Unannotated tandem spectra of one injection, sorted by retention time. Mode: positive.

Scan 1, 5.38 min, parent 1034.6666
87.0481/137 89.0638/450 102.0721/152 117.0958/91 124.0858/220 131.0757/98 133.0914/999 146.0997/176 155.1055/123 168.1138/88 175.1034/103 177.1193/529 199.1336/74 221.1470/153

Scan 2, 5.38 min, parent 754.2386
73.0321/96 80.0583/116 87.0482/150 89.0637/575 102.0720/335 117.0958/68 124.0857/358 131.0753/69 133.0914/999 134.0951/74 146.0996/204 155.1051/138 177.1194/384 221.1466/81

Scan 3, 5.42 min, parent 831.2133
73.0255/93 80.0512/102 87.0404/151 89.0559/549 102.0629/288 117.0854/76 124.0748/348 131.0642/83 133.0797/999 146.0868/217 155.0917/147 168.0990/78 177.1036/455 221.1277/99

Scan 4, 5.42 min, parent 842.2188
73.0256/76 80.0512/83 87.0404/133 89.0559/500 102.0630/270 117.0856/73 124.0749/327 131.0640/80 133.0796/999 146.0868/211 155.0916/147 168.0989/84 177.1036/462 221.1277/110

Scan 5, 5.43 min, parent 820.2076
73.0254/86 80.0512/104 87.0403/150 89.0559/543 102.0629/300 117.0855/76 124.0750/354 131.0642/90 133.0795/999 146.0867/235 155.0916/152 168.0992/76 177.1035/481 221.1276/99

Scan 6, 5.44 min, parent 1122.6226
87.0402/133 89.0557/458 102.0629/125 117.0854/98 124.0747/179 131.0641/110 133.0795/999 146.0866/152 155.0916/104 168.0987/83 175.0876/110 177.1036/525 199.1156/66 221.1277/144

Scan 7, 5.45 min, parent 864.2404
80.0521/90 87.0414/146 89.0568/520 102.0641/276 117.0869/84 124.0761/334 131.0655/88 133.0811/999 146.0883/224 155.0933/147 168.1005/88 175.0896/75 177.1055/473 221.1299/110

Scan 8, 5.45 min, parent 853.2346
73.0261/86 80.0520/93 87.0414/139 89.0567/526 102.0640/292 117.0869/84 124.0761/371 131.0653/89 133.0810/999 146.0883/232 155.0932/155 168.1008/77 177.1055/466 221.1298/104

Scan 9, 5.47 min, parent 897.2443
80.0507/79 87.0398/147 89.0554/519 102.0624/238 117.0847/85 124.0741/307 131.0633/88 133.0788/999 146.0861/218 155.0907/151 168.0979/101 175.0870/78 177.1026/484 221.1261/119

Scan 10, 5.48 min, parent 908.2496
80.0507/71 87.0399/133 89.0554/480 102.0623/236 117.0848/81 124.0741/319 131.0633/93 133.0789/999 146.0858/220 155.0907/149 168.0978/98 175.0869/83 177.1026/513 221.1262/136

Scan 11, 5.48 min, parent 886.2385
80.0507/77 87.0399/133 89.0553/503 102.0622/261 117.0847/88 124.0739/342 131.0632/84 133.0788/999 146.0860/225 155.0905/158 168.0979/92 175.0868/80 177.1025/466 221.1264/119

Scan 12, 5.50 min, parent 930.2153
80.0468/75 87.0355/143 89.0509/491 102.0573/224 117.0790/78 124.0679/302 131.0567/99 133.0721/999 146.0788/201 155.0829/139 168.0896/100 175.0780/85 177.0938/496 221.1154/135

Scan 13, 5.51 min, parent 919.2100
80.0467/75 87.0356/148 89.0509/502 102.0572/255 117.0789/74 124.0681/330 131.0565/97 133.0723/999 146.0788/219 155.0830/152 168.0896/92 175.0777/76 177.0938/514 221.1154/128

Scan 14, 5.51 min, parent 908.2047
80.0464/67 87.0355/155 89.0509/520 102.0572/259 117.0792/76 124.0679/331 131.0567/93 133.0721/999 146.0788/219 155.0829/131 168.0896/105 175.0785/74 177.0937/497 221.1150/121

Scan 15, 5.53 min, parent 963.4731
87.0344/145 89.0500/496 102.0562/210 117.0777/85 124.0667/282 131.0553/101 133.0708/999 146.0773/212 155.0816/130 168.0878/97 175.0762/92 177.0920/525 199.1026/67 221.1128/149

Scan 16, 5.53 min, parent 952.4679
80.0460/64 87.0345/141 89.0500/485 102.0561/228 117.0777/96 124.0666/297 131.0554/88 133.0708/999 146.0771/224 155.0813/129 168.0878/107 175.0766/84 177.0920/502 221.1131/140

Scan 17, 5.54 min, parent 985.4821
87.0345/138 89.0500/472 102.0562/190 117.0777/88 124.0666/259 131.0556/89 133.0709/999 146.0773/209 155.0814/122 168.0882/92 175.0765/91 177.0920/523 199.1025/66 221.1133/141

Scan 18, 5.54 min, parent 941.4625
80.0460/87 87.0347/140 89.0499/480 102.0560/231 117.0780/88 124.0665/293 131.0557/78 133.0708/999 146.0769/183 155.0810/108 168.0877/101 175.0767/91 177.0918/524 221.1132/127

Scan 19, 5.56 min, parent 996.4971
87.0354/160 89.0508/482 102.0570/173 117.0787/97 124.0677/276 131.0567/101 133.0720/999 134.0754/70 146.0785/212 155.0827/115 168.0892/103 175.0777/90 177.0937/550 221.1147/172

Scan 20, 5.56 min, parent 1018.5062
87.0354/135 89.0508/489 102.0571/164 117.0787/98 124.0676/225 131.0566/100 133.0719/999 144.0618/78 146.0783/190 155.0829/111 168.0893/95 175.0776/97 177.0935/531 221.1151/163

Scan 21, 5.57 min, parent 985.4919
87.0356/126 89.0508/429 102.0572/191 117.0790/86 124.0680/256 131.0564/78 133.0720/999 146.0784/177 155.0830/121 166.0724/89 168.0893/102 175.0779/88 177.0934/515 221.1152/140

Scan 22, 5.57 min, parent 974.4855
87.0354/159 89.0508/478 102.0574/165 117.0791/107 124.0680/227 131.0573/79 133.0720/999 146.0781/171 155.0825/129 166.0730/100 168.0891/99 175.0776/88 177.0936/500 221.1151/144

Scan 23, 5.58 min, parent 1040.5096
87.0347/130 89.0499/497 102.0564/140 117.0776/105 124.0668/209 131.0555/92 133.0708/999 144.0605/106 146.0769/160 155.0817/100 166.0711/112 175.0766/107 177.0921/551 221.1134/160

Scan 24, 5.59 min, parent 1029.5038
87.0346/142 89.0500/487 102.0562/153 117.0780/95 124.0667/228 131.0554/94 133.0710/999 144.0609/130 146.0771/176 155.0815/107 166.0710/129 175.0762/99 177.0920/548 221.1129/154

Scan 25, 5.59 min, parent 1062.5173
87.0346/135 89.0501/495 102.0561/105 124.0664/188 133.0707/999 144.0607/135 146.0773/137 155.0814/92 166.0715/134 168.0880/92 175.0764/96 177.0918/549 188.0816/104 221.1129/189

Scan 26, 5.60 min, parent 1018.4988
87.0347/147 89.0501/521 102.0560/158 117.0779/92 124.0662/188 131.0555/93 133.0706/999 144.0604/167 146.0771/142 155.0819/110 166.0710/157 177.0919/548 188.0816/96 221.1126/199

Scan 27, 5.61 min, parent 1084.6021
87.0409/146 89.0563/492 102.0632/138 117.0857/117 124.0754/146 131.0643/81 133.0801/999 144.0699/141 146.0873/130 166.0825/167 175.0880/94 177.1048/587 188.0947/155 221.1284/168

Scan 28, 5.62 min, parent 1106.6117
87.0403/117 89.0564/472 102.0633/95 124.0754/170 131.0652/82 133.0802/999 144.0701/160 146.0866/112 166.0830/195 175.0878/106 177.1046/493 188.0947/186 210.1079/99 221.1287/173

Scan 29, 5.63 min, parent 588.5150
73.0316/286 80.0578/188 87.0474/196 89.0630/814 102.0713/404 124.0849/386 131.0736/71 133.0904/999 144.0817/85 146.0986/185 155.1044/76 177.1177/431 221.1456/89 299.1489/192

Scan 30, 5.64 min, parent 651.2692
73.0313/202 80.0576/153 87.0472/155 89.0630/730 102.0713/374 124.0848/395 133.0903/999 144.0816/146 146.0986/214 155.1037/93 166.0952/96 168.1120/72 177.1179/485 221.1457/98

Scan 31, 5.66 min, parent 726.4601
73.0313/122 80.0578/112 87.0473/167 89.0630/596 102.0712/248 124.0847/329 133.0901/999 144.0814/258 146.0986/208 166.0953/214 177.1177/533 188.1094/159 210.1227/84 221.1443/154

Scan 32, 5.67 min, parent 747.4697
73.0318/100 87.0475/182 89.0631/558 102.0707/273 124.0848/311 133.0902/999 144.0817/240 146.0986/203 166.0953/243 168.1125/111 177.1178/583 188.1089/145 210.1233/103 221.1457/184

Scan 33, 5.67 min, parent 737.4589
87.0477/126 89.0630/535 102.0711/273 124.0845/292 133.0902/999 144.0818/285 146.0984/202 155.1039/97 166.0950/292 168.1121/104 177.1175/558 188.1092/195 210.1234/121 221.1447/202

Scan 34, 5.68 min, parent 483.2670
89.0632/108 103.0425/52 124.0854/55 133.0909/183 162.1176/999 163.1200/100 177.1172/50 209.0856/42 424.1925/84

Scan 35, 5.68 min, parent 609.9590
73.0312/198 80.0574/164 87.0472/162 89.0628/741 102.0711/361 124.0847/369 133.0901/999 144.0814/143 146.0983/199 155.1044/79 166.0957/108 168.1123/67 177.1176/441 221.1459/100

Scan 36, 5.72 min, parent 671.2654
73.0273/234 80.0534/155 87.0426/208 89.0583/791 102.0658/384 124.0783/420 133.0833/999 134.0869/73 144.0742/107 146.0908/216 155.0958/92 166.0869/90 177.1085/448 221.1339/114

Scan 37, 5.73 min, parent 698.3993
73.0276/130 80.0535/119 87.0427/148 89.0584/619 102.0658/327 124.0782/382 133.0833/999 144.0740/175 146.0907/236 155.0960/98 166.0868/137 168.1030/104 177.1084/512 221.1335/135

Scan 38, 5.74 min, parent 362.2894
91.0507/476 270.2312/748 271.2346/134 362.2894/999

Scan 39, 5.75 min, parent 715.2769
73.0261/162 80.0516/120 87.0408/149 89.0563/624 102.0634/335 124.0757/366 133.0805/999 144.0707/155 146.0878/230 155.0924/87 166.0831/127 168.0998/82 177.1048/494 221.1287/129

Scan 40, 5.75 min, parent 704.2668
73.0260/174 80.0515/145 87.0409/161 89.0564/640 102.0636/354 124.0756/379 133.0806/999 144.0710/136 146.0874/231 155.0924/110 166.0828/124 177.1049/505 188.0947/90 221.1291/121

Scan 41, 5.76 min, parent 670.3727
73.0260/156 80.0517/100 87.0408/128 89.0564/592 102.0635/301 124.0755/374 133.0804/999 144.0709/197 146.0880/245 166.0832/156 168.1001/111 177.1049/516 188.0953/119 221.1291/154

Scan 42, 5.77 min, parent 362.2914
91.0513/568 92.0544/42 270.2330/890 271.2365/116 362.2914/999

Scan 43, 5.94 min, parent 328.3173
97.0998/8 123.0801/9 125.0959/8 147.1161/8 159.1150/9 170.1526/33 184.2022/10 186.1479/16 186.2201/135 187.2233/16 188.1624/134 189.1639/11 309.2580/6 328.3177/999

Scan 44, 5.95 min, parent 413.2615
95.0864/43 97.0637/59 107.0855/55 121.0617/39 123.0791/50 157.0966/43 159.1170/41 161.1314/39 209.0750/42 213.1602/39 255.1169/40 411.2446/38 411.2681/46 413.2624/999

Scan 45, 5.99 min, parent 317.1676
105.0678/128 109.1000/104 133.0628/492 134.0695/225 149.0568/220 151.0723/221 161.0568/164 162.0641/260 179.0673/999 180.0698/99 219.0954/115 314.3365/150 315.3391/262 317.1695/397

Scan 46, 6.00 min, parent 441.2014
109.1003/369 121.0616/569 121.0984/487 123.0406/999 123.0769/615 137.0547/434 139.0015/470 179.0649/436 181.0822/653 209.0764/565 237.1052/466 311.1400/348 423.2934/820 424.2946/495

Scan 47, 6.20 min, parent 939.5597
453.3339/136 454.3374/47 551.3004/999 552.3041/317 553.3026/102

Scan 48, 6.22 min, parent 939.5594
453.3339/120 454.3388/42 471.3450/52 551.3013/999 552.3044/358 553.3032/85

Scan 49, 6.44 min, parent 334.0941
105.0331/434 149.0589/999 150.0621/100 160.9904/46 179.0002/45 197.0114/43

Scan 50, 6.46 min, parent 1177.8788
339.2673/67 355.2619/55 357.2775/999 358.2807/278 373.2724/80 375.2877/165 376.2914/46 785.5870/82 786.5925/44

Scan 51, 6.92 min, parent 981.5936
123.0419/49 195.0985/41 548.3385/312 549.3371/125 566.3521/460 567.3500/226 568.3660/51 591.3185/77 673.4214/60 691.4321/999 692.4391/505 693.4390/122

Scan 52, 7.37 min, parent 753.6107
135.1183/88 149.1345/89 163.1506/103 177.1659/77 195.1396/106 209.1567/79 249.1875/88 263.2025/69 323.2770/115 341.2873/169 359.2980/999 360.3021/323 749.9594/108 750.4579/106

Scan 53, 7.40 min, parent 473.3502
95.0865/17 119.0875/16 121.1027/20 135.1185/32 147.1184/14 175.1502/20 189.1649/40 217.1614/27 235.1713/48 317.2152/54 318.2170/17 425.3434/16 471.3511/318 473.3498/999

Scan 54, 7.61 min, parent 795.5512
123.0425/10 123.0825/7 133.0869/9 177.1138/6 181.0845/8 195.1009/8 197.0782/9 209.0783/8 237.1101/10 251.1272/7 329.1589/6 403.1967/7 437.2210/6 795.5519/999

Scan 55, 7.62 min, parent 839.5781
89.0616/11 123.0456/10 133.0873/9 134.0909/10 137.0584/10 177.1140/9 181.0835/7 197.0801/13 209.0795/9 211.0965/13 237.1120/9 255.1231/7 837.4254/8 839.5773/999

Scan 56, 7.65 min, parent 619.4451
123.0415/5 137.0595/5 393.9748/10 415.9753/7 455.9925/10 475.9957/8 477.9937/19 540.0100/37 558.0239/13 617.4250/6 619.4449/999

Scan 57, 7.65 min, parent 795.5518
123.0434/8 123.0816/6 133.0880/6 137.0592/6 209.0809/9 255.1238/7 795.5516/999

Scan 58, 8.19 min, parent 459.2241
95.0856/58 97.0655/118 99.0459/54 123.0441/136 123.0808/74 137.0574/108 165.0918/128 169.0869/76 179.0706/71 197.0788/120 237.1136/59 255.1223/98 269.1368/57 457.3528/999

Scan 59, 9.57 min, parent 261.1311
101.0639/47 121.1024/73 123.0814/144 133.1034/51 135.0816/53 259.1147/151 261.1313/999

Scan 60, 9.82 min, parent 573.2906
123.0423/864 123.0811/349 137.0590/657 181.0853/748 195.1007/700 197.0810/709 209.0791/348 223.0933/408 237.1103/497 251.1255/347 255.1194/523 329.1590/999 571.4720/658 573.2890/381

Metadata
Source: Homo sapiens
Acquired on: maXis
Study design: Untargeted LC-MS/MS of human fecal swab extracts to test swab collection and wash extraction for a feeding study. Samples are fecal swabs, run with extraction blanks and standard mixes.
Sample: material: feces (swab extract); extract: 90% ethanol, resuspended in 50% methanol; method: C18 RP-UHPLC, positive ESI, Bruker maXis Impact HD
Project: feeding study
Tags: human, fecal, swab wash test
